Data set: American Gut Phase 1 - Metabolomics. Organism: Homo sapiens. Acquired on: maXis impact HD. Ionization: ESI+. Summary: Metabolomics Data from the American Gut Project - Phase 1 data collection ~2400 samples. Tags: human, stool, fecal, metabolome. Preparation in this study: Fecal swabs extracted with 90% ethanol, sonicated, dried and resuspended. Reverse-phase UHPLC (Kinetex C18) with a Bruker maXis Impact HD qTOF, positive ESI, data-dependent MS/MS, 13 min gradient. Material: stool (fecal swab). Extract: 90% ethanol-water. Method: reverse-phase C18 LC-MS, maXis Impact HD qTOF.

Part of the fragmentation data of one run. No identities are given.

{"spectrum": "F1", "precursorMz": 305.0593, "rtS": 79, "mzs": [133.0193,159.1136,190.0525,195.0548,235.0847,261.1275,265.0599,281.9619,287.0086,305.0622], "intensities": [0.077,0.074,0.087,0.069,0.144,0.072,0.087,0.104,0.084,1.000]}

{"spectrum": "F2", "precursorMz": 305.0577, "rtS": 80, "mzs": [115.0072,151.0284,159.0344,159.1140,177.0450,195.0565,235.0907,263.9058,281.0103,305.0610], "intensities": [0.147,0.153,0.104,0.096,0.384,0.202,0.209,0.088,0.072,1.000]}

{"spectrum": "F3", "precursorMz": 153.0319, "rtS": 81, "mzs": [91.0038,98.0113,100.0267,111.0216,115.0042,133.0334,139.0341,148.0401,150.9901,153.0343], "intensities": [0.224,0.190,0.196,0.335,0.179,1.000,0.179,0.324,0.156,0.324]}

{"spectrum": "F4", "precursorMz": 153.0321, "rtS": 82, "mzs": [85.0047,110.0603,111.0821,113.0315,120.0245,131.0431,132.9808,133.0307,142.0399,153.0339], "intensities": [0.330,0.368,0.245,0.547,0.566,0.283,0.245,0.613,0.519,1.000]}

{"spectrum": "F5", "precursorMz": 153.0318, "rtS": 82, "mzs": [100.0303,107.0058,107.9641,113.0354,116.0238,118.0127,129.0300,133.0334,153.0298], "intensities": [0.291,0.172,0.336,0.187,0.254,0.246,0.194,0.918,1.000]}

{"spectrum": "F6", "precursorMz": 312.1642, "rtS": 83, "mzs": [113.9684,182.0833,221.1064,253.0635,254.0650,291.0560,291.0822,296.0925,299.8666,305.0620], "intensities": [0.288,0.360,0.324,1.000,0.360,0.405,0.342,0.315,0.306,0.459]}

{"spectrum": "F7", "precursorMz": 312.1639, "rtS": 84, "mzs": [87.0453,121.0229,176.0271,177.9464,182.0760,253.0665,254.0709,256.9391,291.0632,312.1634], "intensities": [0.131,0.118,0.135,0.165,0.114,1.000,0.274,0.139,0.190,0.135]}

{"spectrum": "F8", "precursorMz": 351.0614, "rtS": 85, "mzs": [159.0309,177.0457,195.0536,235.0844,261.0645,279.0733,305.0549,306.0576,323.0684,349.1825], "intensities": [0.089,0.246,0.103,0.204,0.041,0.055,1.000,0.094,0.185,0.051]}

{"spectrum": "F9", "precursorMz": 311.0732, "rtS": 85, "mzs": [197.0110,198.9912,209.0399,239.0270,253.0608,267.1079,276.8988,291.0693,292.0911,311.0699], "intensities": [0.096,0.089,0.137,0.086,0.502,0.089,0.089,0.089,0.113,1.000]}

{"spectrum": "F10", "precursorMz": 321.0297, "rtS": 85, "mzs": [193.0125,194.0075,205.0129,215.1181,233.0169,235.9951,261.0266,263.0218,273.0445,316.8839], "intensities": [0.466,0.271,0.475,0.280,0.263,0.687,0.415,1.000,0.297,0.356]}

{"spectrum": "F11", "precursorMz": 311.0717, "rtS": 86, "mzs": [131.0508,185.0786,195.0634,207.0408,221.1035,253.0649,254.0693,271.9856,281.8839,311.0724], "intensities": [0.075,0.085,0.075,0.103,0.154,0.280,0.134,0.098,0.080,1.000]}

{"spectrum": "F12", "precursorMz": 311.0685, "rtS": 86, "mzs": [119.0694,120.0779,145.0588,171.0442,183.0214,207.0414,209.0357,253.0605,291.0623,307.0299], "intensities": [1.000,0.586,0.517,0.517,0.517,0.535,0.483,0.914,0.724,0.535]}

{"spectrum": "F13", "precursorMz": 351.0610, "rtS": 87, "mzs": [133.0187,177.0452,195.0541,203.0584,221.0685,235.0833,279.0777,305.0547,306.0599,323.0658], "intensities": [0.065,0.064,0.232,0.061,0.076,0.125,0.076,1.000,0.109,0.094]}

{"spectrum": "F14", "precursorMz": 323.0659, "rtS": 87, "mzs": [126.0379,129.9843,148.9852,219.0358,239.0088,242.9332,263.0244,281.0205,314.1985,321.0292], "intensities": [0.096,0.078,0.130,0.161,0.076,0.078,0.297,0.083,0.141,1.000]}

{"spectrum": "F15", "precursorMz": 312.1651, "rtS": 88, "mzs": [123.9878,136.0740,177.9715,207.0472,226.1503,253.0647,254.0706,287.0470,288.0701,291.0601], "intensities": [0.218,0.202,0.266,0.210,0.242,1.000,0.266,0.266,0.250,0.274]}

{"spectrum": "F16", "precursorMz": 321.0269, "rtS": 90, "mzs": [146.9745,167.0029,186.2012,219.0247,223.0335,235.9998,263.0209,270.9183,277.0387,321.0263], "intensities": [0.109,0.092,0.088,0.122,0.086,0.122,0.294,0.076,0.105,1.000]}

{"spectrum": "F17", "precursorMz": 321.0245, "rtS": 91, "mzs": [130.9810,148.9937,193.0170,205.0142,219.0356,223.0231,235.9980,263.0224,319.1472,321.0256], "intensities": [0.117,0.112,0.261,0.259,0.149,0.130,0.252,0.434,0.119,1.000]}

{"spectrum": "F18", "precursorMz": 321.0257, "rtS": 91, "mzs": [148.9874,192.0085,193.0154,206.9945,219.0344,263.0206,264.0215,277.0305,305.0571,321.0269], "intensities": [0.122,0.164,0.087,0.081,0.235,0.211,0.168,0.091,0.107,1.000]}

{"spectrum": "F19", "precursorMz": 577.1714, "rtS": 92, "mzs": [138.8583,253.0673,289.0812,309.0494,311.0659,312.0639,347.0771,396.0248,483.8138,552.1025], "intensities": [0.101,0.314,0.174,0.132,1.000,0.151,0.078,0.157,0.115,0.078]}

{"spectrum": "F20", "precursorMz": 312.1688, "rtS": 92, "mzs": [153.0979,157.0073,204.9147,207.0334,218.8625,242.7994,253.0722,257.0483,279.0406,291.0588], "intensities": [0.337,0.360,0.442,0.768,0.349,0.291,1.000,0.279,0.419,0.663]}

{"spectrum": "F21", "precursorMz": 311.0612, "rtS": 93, "mzs": [146.0819,178.1055,181.0327,189.0355,199.1011,207.0163,209.0399,235.0636,253.0631,261.1098], "intensities": [0.443,0.472,0.429,0.357,0.357,0.357,0.343,0.357,1.000,0.443]}

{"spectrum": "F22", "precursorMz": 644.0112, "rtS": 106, "mzs": [188.9130,339.0441,385.9421,403.4026,462.9285,474.5625,497.1620,498.2394,549.5717,644.0059], "intensities": [0.080,0.082,0.071,0.074,0.080,0.071,0.080,0.096,0.069,1.000]}

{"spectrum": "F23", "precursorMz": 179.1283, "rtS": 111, "mzs": [91.0559,107.0873,119.0479,120.0516,139.0368,150.0129,179.1256], "intensities": [1.000,0.283,0.983,0.433,0.733,0.417,0.650]}

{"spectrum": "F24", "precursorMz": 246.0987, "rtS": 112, "mzs": [86.0935,126.0990,174.0891,176.1166,178.0436,201.0411,205.1411,219.0843,219.1483,229.0843], "intensities": [0.535,0.512,0.674,1.000,0.651,0.465,0.582,0.930,0.488,0.744]}

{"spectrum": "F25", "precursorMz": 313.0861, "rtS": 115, "mzs": [130.0512,140.0171,166.0338,167.0338,182.0288,208.0440,225.0704,271.0724,295.0749,313.0850], "intensities": [0.094,0.658,0.571,0.107,0.225,1.000,0.289,0.400,0.162,0.473]}

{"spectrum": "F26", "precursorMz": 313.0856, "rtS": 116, "mzs": [140.0166,166.0320,182.0282,184.0473,208.0416,253.0677,271.0758,272.0822,295.0763,313.0822], "intensities": [0.726,0.788,0.322,0.152,1.000,0.150,0.493,0.180,0.199,0.650]}

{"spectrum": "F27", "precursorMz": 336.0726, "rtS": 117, "mzs": [137.0285,152.0342,153.0210,185.1702,191.0350,222.0064,224.0440,247.0501,254.9726,336.0681], "intensities": [0.736,0.566,0.566,0.717,0.604,0.698,0.717,1.000,0.604,0.585]}

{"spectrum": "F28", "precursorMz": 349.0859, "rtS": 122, "mzs": [175.0257,177.0426,178.0485,195.0537,221.0699,239.0742,265.0980,291.0730,309.0939,349.0835], "intensities": [0.039,0.085,0.038,0.047,0.097,0.034,0.072,0.118,0.035,1.000]}

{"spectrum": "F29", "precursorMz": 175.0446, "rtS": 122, "mzs": [114.9703,124.0329,126.0436,129.0301,133.0336,142.0376,146.0419,155.0469,156.0513,175.0447], "intensities": [0.018,0.014,0.086,0.015,0.123,0.016,0.213,0.321,0.019,1.000]}

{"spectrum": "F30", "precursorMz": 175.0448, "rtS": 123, "mzs": [113.0363,120.0247,122.0411,126.0439,133.0338,142.0395,146.0419,151.0280,155.0466,175.0446], "intensities": [0.017,0.022,0.015,0.070,0.108,0.022,0.183,0.022,0.277,1.000]}

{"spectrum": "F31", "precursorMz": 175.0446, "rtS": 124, "mzs": [98.0124,107.0167,120.0249,126.0439,133.0339,142.0409,146.0421,150.9905,155.0469,175.0442], "intensities": [0.015,0.016,0.014,0.077,0.072,0.040,0.200,0.017,0.226,1.000]}

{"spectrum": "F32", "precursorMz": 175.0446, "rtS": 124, "mzs": [98.0114,103.0394,107.0190,117.0382,126.0440,133.0339,142.0394,146.0429,155.0469,175.0445], "intensities": [0.010,0.010,0.017,0.011,0.070,0.089,0.051,0.135,0.301,1.000]}

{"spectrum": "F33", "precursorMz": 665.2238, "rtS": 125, "mzs": [297.0927,298.0979,333.1163,334.1167,335.0898,353.0750,355.0987,356.1025], "intensities": [0.261,0.035,0.355,0.047,0.052,0.053,1.000,0.154]}

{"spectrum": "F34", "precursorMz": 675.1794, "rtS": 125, "mzs": [205.0157,249.0429,263.0577,265.1345,307.0496,363.0550,364.0537,365.0535,366.0588,367.0505], "intensities": [0.042,0.113,0.089,0.039,0.204,0.047,0.034,1.000,0.196,0.078]}

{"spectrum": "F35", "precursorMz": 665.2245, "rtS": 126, "mzs": [297.0922,333.1156,334.1203,355.0974,356.1000], "intensities": [0.147,0.416,0.082,1.000,0.113]}

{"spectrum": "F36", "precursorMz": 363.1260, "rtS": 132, "mzs": [159.0921,177.0793,231.0886,251.0390,275.1111,276.1143,333.1424,339.0779,361.1518,363.1286], "intensities": [0.051,0.046,0.066,0.046,0.427,0.061,0.053,0.053,0.358,1.000]}

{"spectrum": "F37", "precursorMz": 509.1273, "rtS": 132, "mzs": [155.0629,232.1311,239.0847,245.9538,250.2239,400.8258,429.1723,430.1694,463.6816,509.1284], "intensities": [0.061,0.065,0.065,0.069,0.067,0.082,1.000,0.322,0.071,0.301]}

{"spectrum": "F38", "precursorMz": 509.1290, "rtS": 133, "mzs": [125.0733,136.0803,180.0700,194.9102,421.1476,429.1704,430.1784,451.1118,464.1208,509.1290], "intensities": [0.055,0.046,0.047,0.038,0.033,1.000,0.298,0.041,0.051,0.478]}

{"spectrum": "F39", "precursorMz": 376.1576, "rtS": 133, "mzs": [86.0894,143.0934,143.9874,155.1238,195.0604,227.9256,290.1508,318.1495,328.8102,376.1588], "intensities": [0.089,0.089,0.086,0.151,0.083,0.089,0.107,0.246,0.086,1.000]}

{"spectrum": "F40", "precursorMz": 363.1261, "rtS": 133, "mzs": [131.0971,187.0648,198.1241,231.0872,243.1515,275.1099,306.1420,346.1200,361.1412,363.1291], "intensities": [0.034,0.026,0.031,0.111,0.034,0.314,0.031,0.029,0.079,1.000]}

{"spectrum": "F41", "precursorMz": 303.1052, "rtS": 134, "mzs": [81.0684,86.0957,140.9832,146.0979,157.1353,218.9644,231.0870,245.0983,290.7602,303.1046], "intensities": [0.032,0.048,0.047,0.038,0.035,0.034,0.052,0.104,0.062,1.000]}

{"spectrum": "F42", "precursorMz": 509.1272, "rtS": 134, "mzs": [265.1715,429.1099,429.1696,430.1704,507.1401,507.2575,509.1264], "intensities": [0.035,0.031,1.000,0.127,0.056,0.042,0.236]}

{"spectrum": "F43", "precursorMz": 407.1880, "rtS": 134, "mzs": [147.0699,173.1249,194.0984,251.0791,262.9998,289.1553,304.0640,307.1732,366.0799,407.1907], "intensities": [0.240,0.274,0.127,0.152,0.135,0.232,0.139,0.257,0.152,1.000]}

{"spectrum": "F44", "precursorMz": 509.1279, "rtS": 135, "mzs": [293.3232,323.9682,337.1794,361.1805,429.1707,430.1721,431.1838,507.1436,507.1683,509.1303], "intensities": [0.054,0.046,0.042,0.045,1.000,0.223,0.049,0.054,0.065,0.486]}

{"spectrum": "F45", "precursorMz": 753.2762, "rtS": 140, "mzs": [229.1582,341.1184,377.1439,378.1423,399.1243,400.1237,401.1247,401.1539], "intensities": [0.036,0.141,0.347,0.051,1.000,0.077,0.037,0.033]}

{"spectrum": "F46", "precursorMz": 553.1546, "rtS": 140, "mzs": [177.0484,261.1544,357.0968,473.1962,474.2015,475.2119,551.1949,553.1574], "intensities": [0.030,0.033,0.031,1.000,0.182,0.077,0.037,0.573]}

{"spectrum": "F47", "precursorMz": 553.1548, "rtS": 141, "mzs": [473.1955,474.2024,475.2021,553.1588], "intensities": [1.000,0.172,0.057,0.450]}

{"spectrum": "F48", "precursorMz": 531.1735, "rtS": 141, "mzs": [189.1162,393.2093,451.2160,452.2192], "intensities": [0.034,0.145,1.000,0.163]}

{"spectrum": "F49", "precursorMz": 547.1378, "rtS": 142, "mzs": [221.0658,233.0682,300.1543,393.2083,451.2132,452.2152,467.1840,468.1813,545.1916,547.1307], "intensities": [0.091,0.094,0.069,0.101,1.000,0.107,0.718,0.149,0.149,0.373]}

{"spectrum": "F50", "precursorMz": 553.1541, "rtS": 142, "mzs": [473.1964,474.1984,553.1540], "intensities": [1.000,0.160,0.282]}

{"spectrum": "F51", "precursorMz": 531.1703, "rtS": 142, "mzs": [393.2113,451.2170,452.2197,453.2181], "intensities": [0.168,1.000,0.204,0.050]}

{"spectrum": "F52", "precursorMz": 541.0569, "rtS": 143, "mzs": [108.0445,156.0111,157.0147,158.0050,271.0323,272.0304,273.0295], "intensities": [0.051,0.468,0.050,0.041,1.000,0.156,0.093]}

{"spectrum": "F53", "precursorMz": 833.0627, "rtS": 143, "mzs": [271.0331,293.0146,294.0176,295.0111,311.0235,563.0397,564.0366], "intensities": [0.031,1.000,0.186,0.100,0.055,0.120,0.060]}

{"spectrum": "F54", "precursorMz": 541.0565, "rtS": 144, "mzs": [156.0117,157.0144,158.0076,271.0316,272.0348,273.0246,539.1937], "intensities": [0.623,0.044,0.034,1.000,0.167,0.051,0.035]}

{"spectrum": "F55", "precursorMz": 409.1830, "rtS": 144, "mzs": [214.9662,275.1095,319.1394,320.1463,349.1436,349.1906,407.0987,407.1522,407.1865,409.1840], "intensities": [0.035,0.194,0.219,0.045,0.141,0.071,0.050,1.000,0.943,0.527]}

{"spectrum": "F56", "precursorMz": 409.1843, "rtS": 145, "mzs": [349.1852,407.1880,409.1851], "intensities": [0.098,1.000,0.180]}

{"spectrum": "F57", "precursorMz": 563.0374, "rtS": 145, "mzs": [179.1514,271.0253,292.9747,293.0150,294.0165,295.0214,311.0283,429.1254,481.2546,560.3013], "intensities": [0.078,0.095,0.145,1.000,0.205,0.101,0.105,0.120,0.223,0.136]}

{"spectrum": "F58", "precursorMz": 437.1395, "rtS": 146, "mzs": [163.0254,207.0538,221.0700,225.0658,251.0846,265.0965,377.1419,379.1307,435.1470,437.1377], "intensities": [0.026,0.043,0.053,0.025,0.030,0.029,0.032,0.114,0.139,1.000]}

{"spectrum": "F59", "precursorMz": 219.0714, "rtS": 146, "mzs": [126.0447,139.0523,146.0412,151.0284,155.0468,161.0654,168.0546,181.0642,190.0679,219.0714], "intensities": [0.077,0.111,0.135,0.043,0.090,0.181,0.245,0.041,0.312,1.000]}

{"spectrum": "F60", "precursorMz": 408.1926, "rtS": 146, "mzs": [183.0997,287.1502,349.1240,349.1838,350.1888,408.1921], "intensities": [0.025,0.026,0.035,0.625,0.129,1.000]}
